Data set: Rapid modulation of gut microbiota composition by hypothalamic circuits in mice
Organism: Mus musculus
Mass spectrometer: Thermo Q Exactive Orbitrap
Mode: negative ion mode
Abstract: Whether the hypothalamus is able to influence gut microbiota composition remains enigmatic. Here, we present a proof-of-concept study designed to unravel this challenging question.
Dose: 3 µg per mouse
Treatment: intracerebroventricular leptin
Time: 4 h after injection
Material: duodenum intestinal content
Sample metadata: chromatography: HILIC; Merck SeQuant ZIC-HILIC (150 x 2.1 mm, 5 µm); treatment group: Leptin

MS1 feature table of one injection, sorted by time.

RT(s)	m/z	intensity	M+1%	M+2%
918	91.0014	1.4e6	-	-
944	61.9883	6.4e6	-	-
944	112.0529	1.0e6	-	-
947	158.9796	8.6e5	16	14
957	146.9671	5.1e6	-	-
957	92.0076	4.7e6	-	-
957	187.8617	9.7e5	-	-
957	160.8430	7.2e5	-	-
960	61.9882	6.4e6	-	-
970	154.0633	1.5e7	6	-
970	163.0745	4.5e6	-	-
970	217.0582	2.0e6	7	-
970	309.1316	7.9e5	-	-
986	91.0043	2.0e8	2	-
989	89.0251	3.8e6	-	-
992	173.1053	6.6e6	7	-
1005	187.8618	8.0e5	-	-
1012	61.9883	5.7e6	-	-
1018	91.0044	2.0e8	-	-
1031	91.0043	2.0e8	2	-
1041	61.9883	6.4e6	-	-
1041	91.0013	1.5e6	-	-
1047	92.0076	4.5e6	-	-
1050	146.9672	7.8e6	-	-
1076	162.8402	1.3e6	-	-
1086	92.0076	4.8e6	-	-
1086	93.0086	2.1e6	-	-
1095	162.8401	1.3e6	-	-
1118	91.0018	1.4e6	-	-
1121	126.9372	1.1e6	-	-
1121	128.9343	7.2e5	-	-
1124	91.0044	2.0e8	-	-
1124	146.9672	8.4e6	-	-
1124	61.9883	6.1e6	-	-
1124	129.9770	7.4e5	-	-
1176	91.0044	2.1e8	2	-
1189	92.0080	4.1e6	-	-
1189	91.0014	1.5e6	-	-
1192	187.8619	5.4e6	3	-
1192	214.8806	2.7e6	-	-
1205	91.0043	2.0e8	-	-
1205	189.8589	3.4e6	3	-
1217	61.9883	5.9e6	-	-
1221	91.0014	1.3e6	-	-
1227	91.0044	2.0e8	-	-
1234	174.9570	3.1e6	4	1
1240	91.0044	2.0e8	-	-
1253	146.9672	9.1e6	-	-
1279	160.8431	2.4e6	-	-
1282	91.0044	2.0e8	-	-
1301	91.0014	1.6e6	-	-
1311	91.0043	2.0e8	-	-
1324	93.0086	2.0e6	-	-
1327	91.0044	2.0e8	-	-
1350	91.0044	2.0e8	2	-
1350	146.9671	9.1e6	-	-
1353	160.8431	2.4e6	-	-
1356	162.8402	2.3e6	-	-
1372	190.9293	8.5e5	-	-
1404	91.0044	2.0e8	-	-
1404	146.9671	9.6e6	-	-
1417	61.9883	6.4e6	-	-
1427	243.8992	2.3e6	-	-
1427	245.8947	8.7e5	-	-
1427	192.9294	7.3e5	-	-
1446	146.9671	9.2e6	-	-
1462	91.0043	2.0e8	-	-
1466	93.0086	2.0e6	-	-
1485	89.0251	3.3e6	-	-
1491	91.0044	2.0e8	-	-
1498	91.0015	1.4e6	-	-
1520	160.8431	3.2e6	-	-
1523	91.0043	1.9e8	-	-
1523	146.9671	1.0e7	-	-
1523	61.9882	6.7e6	-	-
1523	241.8991	1.6e6	-	-
1536	93.0086	1.9e6	-	-
1539	92.0076	4.6e6	-	-
1565	93.0086	1.8e6	3	-
1565	91.0017	1.6e6	-	-
1588	61.9883	7.7e6	-	-
1594	91.0043	1.8e8	2	1
1594	146.9671	1.1e7	-	-
1594	129.9769	1.0e6	-	-
1597	164.8371	1.2e6	-	-
1607	93.0086	1.6e6	-	-
1613	214.8806	7.2e6	-	-
1613	160.8431	4.5e6	-	-
1613	216.8771	2.0e6	-	-
1620	89.0250	2.3e6	-	-
1639	91.0044	1.7e8	0	-
1652	61.9883	9.1e6	-	-
1655	93.0088	1.4e6	-	-
1677	86.0001	7.3e5	-	-
1680	187.8619	1.4e7	-	-
1680	189.8589	8.5e6	2	16
1680	159.8797	1.1e6	-	-
1680	185.8664	8.8e5	-	-
1680	68.9958	8.1e5	-	-
1684	146.9671	1.1e7	-	-
1687	91.0043	1.6e8	0	-
1696	68.9958	8.2e5	-	-
1703	160.8431	7.0e6	4	97
1703	164.8371	2.1e6	-	-
1703	255.8220	9.2e5	-	-
1703	257.8191	8.3e5	-	-
1709	91.0043	1.4e8	0	-
1716	61.9883	9.6e6	-	-
1738	89.0251	1.4e6	-	-
1751	91.0044	1.2e8	-	-
1751	146.9671	9.7e6	0	-
1751	86.0001	1.0e6	-	-
1751	68.9958	1.0e6	-	-
1760	61.9883	1.0e7	-	-
1770	91.0043	1.1e8	-	-
1770	61.9883	9.8e6	-	-
1770	146.9671	9.2e6	-	-
1773	89.0251	1.1e6	-	-
1773	68.9958	1.0e6	-	-
1773	133.0154	1.0e6	-	-
1776	121.9453	9.2e5	-	-
1789	89.0250	9.8e5	-	-
1802	93.0086	9.3e5	-	-
1805	128.9342	8.7e5	-	-
1808	80.9753	9.9e5	-	-
1812	149.9956	5.1e6	-	-
1812	132.9930	7.6e5	-	-
1815	61.9883	8.1e6	-	-
1821	68.9958	1.1e6	-	-
1821	132.9930	8.0e5	-	-
1825	121.9453	9.2e5	-	-
1828	126.9372	1.3e6	-	-
1838	86.0001	1.4e6	-	-
1841	80.9752	1.1e6	-	-
1847	61.9883	8.6e6	-	-
1847	149.9956	5.4e6	-	-
1870	68.9958	1.1e6	-	-
1873	61.9883	8.7e6	-	-
1873	146.9671	7.2e6	-	-
1880	68.9958	1.1e6	-	-
1883	61.9883	8.7e6	0	-
1889	68.9958	1.1e6	-	-
1893	61.9882	9.1e6	0	-
1902	133.0155	1.0e6	-	-
1906	146.9672	8.4e6	-	-
1906	149.9956	5.7e6	-	-
1906	128.9343	8.7e5	-	-
1909	91.0043	8.3e7	0	-
1912	61.9883	9.3e6	-	-
1915	80.9752	1.1e6	-	-
1925	132.8691	8.4e5	-	-
1935	146.9671	8.3e6	0	-
1948	61.9884	8.5e6	0	-
1951	146.9671	8.6e6	-	-
1951	86.0001	1.5e6	2	-
1951	80.9752	1.0e6	-	-
